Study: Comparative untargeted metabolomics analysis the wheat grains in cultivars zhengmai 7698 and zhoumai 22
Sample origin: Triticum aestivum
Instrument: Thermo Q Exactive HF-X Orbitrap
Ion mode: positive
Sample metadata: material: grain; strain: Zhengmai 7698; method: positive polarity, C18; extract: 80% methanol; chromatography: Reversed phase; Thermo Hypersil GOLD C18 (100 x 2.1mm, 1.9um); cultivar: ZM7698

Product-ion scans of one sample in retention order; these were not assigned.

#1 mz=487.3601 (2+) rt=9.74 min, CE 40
strong (>30%): 487.3608
weak (<5%): 70.1952 90.9771 213.8292 213.8581 213.8930 213.9193 217.0567 217.0771 217.0972 220.9347 272.1050 282.9056 288.9203 300.9694 305.1559 350.8924 418.8807 455.1962 473.2000

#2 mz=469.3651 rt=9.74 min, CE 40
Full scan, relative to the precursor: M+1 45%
strong (>30%): 469.3690
weak (<5%): 128.9540 135.0031 158.9279 232.9300 250.9379 300.9634 329.1708 437.2141

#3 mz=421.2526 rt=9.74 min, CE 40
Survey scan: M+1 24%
strong (>30%): 90.9771 353.2657
medium (5-30%): 80.9483 158.9644 216.9226 226.9516 300.9798 354.2699 407.2813
weak (<5%): 81.0701

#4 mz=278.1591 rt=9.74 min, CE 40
strong (>30%): 97.8543 185.2305

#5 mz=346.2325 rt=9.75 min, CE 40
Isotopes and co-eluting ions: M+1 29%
strong (>30%): 90.9771
medium (5-30%): 278.2459
weak (<5%): 80.9481 300.9523

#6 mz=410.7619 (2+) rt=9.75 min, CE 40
strong (>30%): 86.0969 319.1943 337.2048 502.3290
medium (5-30%): 67.0549 71.0737 81.0704 95.0861 125.0000 163.0156 184.0737 214.5062 320.1978 321.2097 338.2079 339.2202 351.2209 503.3320 504.3427
weak (<5%): 180.9571 198.9688 317.1784

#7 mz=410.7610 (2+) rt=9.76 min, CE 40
strong (>30%): 86.0969 319.1943 337.2048 502.3290
medium (5-30%): 67.0550 71.0736 81.0704 95.0860 125.0000 163.0155 184.0735 270.6415 320.1982 321.2090 338.2087 339.2203 351.2206 503.3323 504.3439
weak (<5%): 180.9569 198.9682 317.1790

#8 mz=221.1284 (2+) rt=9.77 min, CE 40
strong (>30%): 90.9771 221.1287
medium (5-30%): 58.0659
weak (<5%): 95.0861 96.0811 138.0915 300.9518

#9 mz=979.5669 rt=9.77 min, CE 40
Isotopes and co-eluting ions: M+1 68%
strong (>30%): 979.5714
medium (5-30%): 300.9725 319.1933
weak (<5%): 108.8448 110.9753 181.1576 293.0522 300.9201 337.2031 382.7048 455.1012 523.2551 625.5141 710.6302 717.3320 958.9803

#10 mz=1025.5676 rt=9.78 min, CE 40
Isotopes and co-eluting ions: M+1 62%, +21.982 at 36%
strong (>30%): 214.2214 319.1936 337.2050 717.3360
medium (5-30%): 98.9758 112.9915 131.0019 158.9967 170.9961 261.0295 275.0448 279.0401 293.0544 300.9489 321.0490 351.2153 361.2068 437.0971 523.2584 555.2836 699.3197 979.5605

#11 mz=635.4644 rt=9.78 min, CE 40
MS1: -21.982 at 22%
strong (>30%): 635.4660
medium (5-30%): 90.9771 226.9530 437.2046
weak (<5%): 77.0712 158.9644 300.9472 300.9876 362.9281 567.1649 592.7771

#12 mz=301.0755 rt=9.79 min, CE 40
strong (>30%): 301.0783
medium (5-30%): 215.8978 245.0780
weak (<5%): 215.8727

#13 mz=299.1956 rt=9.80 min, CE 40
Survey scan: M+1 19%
strong (>30%): 299.1957
weak (<5%): 104.1074 216.0823 268.9786 282.2790 282.9943 285.1731

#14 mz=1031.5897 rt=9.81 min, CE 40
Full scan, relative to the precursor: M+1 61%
strong (>30%): 216.0095 216.0297 300.9417 300.9934 683.3615 963.6030
medium (5-30%): 148.9055 215.9586 215.9908 216.0520 216.0782 710.3052

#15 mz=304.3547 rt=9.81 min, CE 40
strong (>30%): 300.9726

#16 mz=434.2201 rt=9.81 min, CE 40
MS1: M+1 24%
strong (>30%): 299.1960 304.2611
medium (5-30%): 90.9772 300.9676 305.2645
weak (<5%): 86.0972 367.1830

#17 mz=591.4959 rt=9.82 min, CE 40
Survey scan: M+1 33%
strong (>30%): 591.4963
weak (<5%): 104.1072 300.9659 309.7414 354.2107

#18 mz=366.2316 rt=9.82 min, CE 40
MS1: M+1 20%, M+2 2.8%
strong (>30%): 84.9602 338.2363 366.2313
medium (5-30%): 318.2100 320.2257 336.2207 339.2396
weak (<5%): 56.9655 96.9838 316.1942 334.2058 356.2466

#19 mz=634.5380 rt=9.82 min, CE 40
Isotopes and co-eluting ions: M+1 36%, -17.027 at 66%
strong (>30%): 304.2607 353.2658
medium (5-30%): 90.9771 226.9529 300.9559
weak (<5%): 104.9355 155.8604 232.7774 321.8230 560.4858

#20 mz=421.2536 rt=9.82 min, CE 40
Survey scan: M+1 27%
strong (>30%): 90.9771 353.2658
medium (5-30%): 214.9787 354.2690

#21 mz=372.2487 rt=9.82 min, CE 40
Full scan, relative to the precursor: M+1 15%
strong (>30%): 90.9771 304.2611
medium (5-30%): 300.9545
weak (<5%): 305.2646 340.2152

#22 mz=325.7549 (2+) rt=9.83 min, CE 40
strong (>30%): 131.0015 149.0121 325.7549 338.2364
medium (5-30%): 56.9655 57.0706 62.0607 69.0705 71.0861 81.0704 83.0860 85.1017 95.0860 112.9913 169.6223 206.6404 282.2789 295.1944 313.2049 320.2258 331.2158 412.2732

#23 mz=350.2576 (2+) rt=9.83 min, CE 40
strong (>30%): 350.2570
medium (5-30%): 56.9656 57.0707 71.0862 112.0284 131.0016 149.0122 223.0490 231.1432 295.1946 313.2050 322.2591 331.2154 340.2697 368.2647 387.2411
weak (<5%): 85.1017 95.0860 314.2086 319.1937 320.2439 336.2210

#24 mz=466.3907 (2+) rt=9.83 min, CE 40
strong (>30%): 325.7547 326.2567
medium (5-30%): 71.0850 131.0016 149.0121 313.2048 320.2258 338.2365 466.3935
weak (<5%): 85.1004 95.0846 112.9912 169.6219 206.6407 282.2791 295.1945 326.7577 331.2151

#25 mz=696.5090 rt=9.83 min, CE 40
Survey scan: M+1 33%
strong (>30%): 313.2045 415.2360
medium (5-30%): 56.9655 295.1942 327.2202 331.2150 338.2364 366.2314 369.2314
weak (<5%): 84.9601 131.0012 300.9810 314.2097 336.2185 416.2407

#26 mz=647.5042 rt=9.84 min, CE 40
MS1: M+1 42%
strong (>30%): 338.2367 366.2316
medium (5-30%): 84.9603 318.2103 320.2262 336.2211 367.2346
weak (<5%): 339.2403

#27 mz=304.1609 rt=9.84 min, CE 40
strong (>30%): 216.8701
medium (5-30%): 300.9541

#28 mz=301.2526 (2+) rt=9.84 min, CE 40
strong (>30%): 169.6219 301.2522
medium (5-30%): 160.6168 170.1237 176.6298 178.6273
weak (<5%): 56.9655 161.1184 179.1288 181.1300 185.6352 213.5972 338.2367

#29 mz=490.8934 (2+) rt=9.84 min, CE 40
strong (>30%): 350.2571 350.7590
medium (5-30%): 71.0861 95.0859 112.0283 131.0015 149.0120 223.0488 231.1428 295.1943 313.2046 319.1939 337.2044 350.1690 350.6701 387.2415
weak (<5%): 81.0704 85.1016 98.9757 331.2152

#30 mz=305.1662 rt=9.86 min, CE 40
strong (>30%): 215.9599 215.9967 300.9547 300.9934
medium (5-30%): 168.9180 215.9203 216.0423

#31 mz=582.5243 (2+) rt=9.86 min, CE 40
strong (>30%): 169.6218 301.2521 441.8881
medium (5-30%): 160.6166 170.1236 178.6272 301.7540 442.3897
weak (<5%): 176.6298

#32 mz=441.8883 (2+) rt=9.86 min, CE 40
strong (>30%): 169.6217 301.2519 301.7538
medium (5-30%): 160.6165 170.1235 178.6271 441.8882
weak (<5%): 161.1182 176.6297 302.2549

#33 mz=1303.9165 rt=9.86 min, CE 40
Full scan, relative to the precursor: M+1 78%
strong (>30%): 184.0732
medium (5-30%): 104.1073 124.9999 522.3552 782.5686 1303.9171
weak (<5%): 98.9846

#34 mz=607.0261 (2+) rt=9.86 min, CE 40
strong (>30%): 325.7551 466.3909
medium (5-30%): 104.1074 131.0017 149.0122 169.6220 206.6403 295.1946 301.2531 313.2049 320.2262 326.2569 338.2364 412.2720 466.8926
weak (<5%): 95.0859 112.9915 282.2807 331.2161

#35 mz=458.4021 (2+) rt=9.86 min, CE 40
strong (>30%): 71.0862 146.9817 282.2793 313.2737 322.2589 333.2485 340.2698 396.2962 458.4050 560.4879 561.4908 578.4993
medium (5-30%): 69.0706 81.0704 83.0860 85.1017 95.0859 214.0840 301.2520 315.2375 323.2615 579.5034

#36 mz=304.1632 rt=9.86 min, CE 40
strong (>30%): 300.9635

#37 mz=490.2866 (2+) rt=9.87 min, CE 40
strong (>30%): 319.1941 350.1667 350.2571 490.2862
medium (5-30%): 81.0704 85.0289 95.0859 97.0288 98.9757 110.9755 112.0283 131.0016 149.0118 158.9963 170.9964 231.1427 313.2046 320.1974 337.2047 350.6682
weak (<5%): 223.0491 350.7578

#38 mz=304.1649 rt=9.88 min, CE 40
strong (>30%): 300.9538

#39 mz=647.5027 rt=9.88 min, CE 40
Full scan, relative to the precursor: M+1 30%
strong (>30%): 338.2366 366.2315
medium (5-30%): 84.9603 318.2105 320.2262 336.2212
weak (<5%): 339.2402 367.2348

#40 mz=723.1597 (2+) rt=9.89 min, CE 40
strong (>30%): 169.6221 301.2526 441.8885
medium (5-30%): 160.6168 178.6274 301.7543 442.3900
weak (<5%): 146.9817 170.1239 176.6303 599.5000

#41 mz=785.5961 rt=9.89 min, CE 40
strong (>30%): 184.0732
medium (5-30%): 86.0969 124.9999 185.0769
weak (<5%): 60.0815 87.1002 186.0779

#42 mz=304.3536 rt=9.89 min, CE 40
strong (>30%): 213.4100 213.4355 300.9736

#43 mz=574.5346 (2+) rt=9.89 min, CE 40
strong (>30%): 293.2635 302.2688 433.8993 434.4008 574.5369
medium (5-30%): 170.6385 293.7649 302.7702 309.2766 311.2742 322.2588 340.2696 434.9016 442.9046 443.4068
weak (<5%): 179.6434 300.9626 304.2482 320.2431 323.2600 449.9137 454.4124

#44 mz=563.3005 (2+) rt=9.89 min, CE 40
strong (>30%): 282.2792
medium (5-30%): 81.0704 83.0861 95.0861 97.1017 111.1171 121.1015 135.1170 213.4512 247.2423 265.2527
weak (<5%): 93.0703 97.0652 100.0762 107.0858 109.1017 111.0806 114.0918 149.1327

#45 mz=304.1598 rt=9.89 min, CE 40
strong (>30%): 300.9576

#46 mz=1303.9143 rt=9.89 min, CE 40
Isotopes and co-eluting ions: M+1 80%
strong (>30%): 184.0733
medium (5-30%): 104.1073 124.9999 522.3553 782.5689 1303.9186
weak (<5%): 98.9846

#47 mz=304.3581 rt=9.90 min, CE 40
strong (>30%): 300.9738

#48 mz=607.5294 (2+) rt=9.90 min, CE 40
strong (>30%): 325.7552 326.2570 466.3910 466.8927
medium (5-30%): 95.0859 104.1076 131.0016 149.0122 169.6218 206.6407 214.2910 282.2794 295.1945 301.2531 313.2053 320.2262 326.7579 331.2162 338.2364 412.2727 467.3933
weak (<5%): 160.6169

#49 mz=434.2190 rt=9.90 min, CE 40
strong (>30%): 304.2609
medium (5-30%): 293.2637 293.7659 302.2691 302.7704 305.2646 322.2586
weak (<5%): 55.0550 57.0707 69.0704 152.9472 299.1952 309.2778 314.2759 340.2702

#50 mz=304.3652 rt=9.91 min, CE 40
strong (>30%): 215.9981 216.0240 300.9568

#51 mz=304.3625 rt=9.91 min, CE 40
strong (>30%): 213.7597
medium (5-30%): 300.9796

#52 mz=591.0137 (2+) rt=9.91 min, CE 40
strong (>30%): 309.2390 309.7405
medium (5-30%): 89.9641 282.2793 354.2089 449.8750 450.3770 450.8758
weak (<5%): 83.0860 95.0860 104.1074 128.9636 213.3568 308.7411 310.2415 329.7508 339.2053 352.1932

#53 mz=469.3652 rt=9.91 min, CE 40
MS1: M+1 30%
strong (>30%): 469.3669
weak (<5%): 213.9950 214.0204 300.9822 327.7531 328.2554 437.2191

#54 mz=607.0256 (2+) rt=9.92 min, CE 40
strong (>30%): 325.7553 466.3910
medium (5-30%): 104.1074 131.0016 149.0123 169.6220 206.6405 301.2523 313.2050 320.2261 326.2569 331.2145 338.2364 412.2743 466.8929
weak (<5%): 95.0858 282.2803 295.1944

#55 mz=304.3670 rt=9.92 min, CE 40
strong (>30%): 215.7333
medium (5-30%): 300.9607

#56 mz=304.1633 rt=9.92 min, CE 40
strong (>30%): 300.9488 300.9897

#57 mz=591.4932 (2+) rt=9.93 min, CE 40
strong (>30%): 591.4958
medium (5-30%): 309.2389 309.7402
weak (<5%): 89.9640 95.0859 128.9636 176.9240 213.3457 216.4445 282.2792 300.9673 310.2414 338.1989 339.2064 352.1948 354.2087 355.2118 449.8764 450.3770 450.8777 461.2049 499.1727

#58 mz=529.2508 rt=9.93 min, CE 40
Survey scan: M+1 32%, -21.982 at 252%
strong (>30%): 198.9743 437.2037 529.2510
medium (5-30%): 124.9376 461.2039
weak (<5%): 438.2083 511.2411

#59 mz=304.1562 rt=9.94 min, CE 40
strong (>30%): 213.4128 213.4388
medium (5-30%): 300.9478

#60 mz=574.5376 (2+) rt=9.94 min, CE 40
strong (>30%): 293.2639 293.7651 302.2691 302.7706 433.8997 434.4012 574.5373
medium (5-30%): 95.0860 170.6385 213.4883 294.2646 303.2700 309.2768 311.2743 320.2437 322.2591 323.2612 340.2697 434.9014 442.9052 443.4071 454.4127
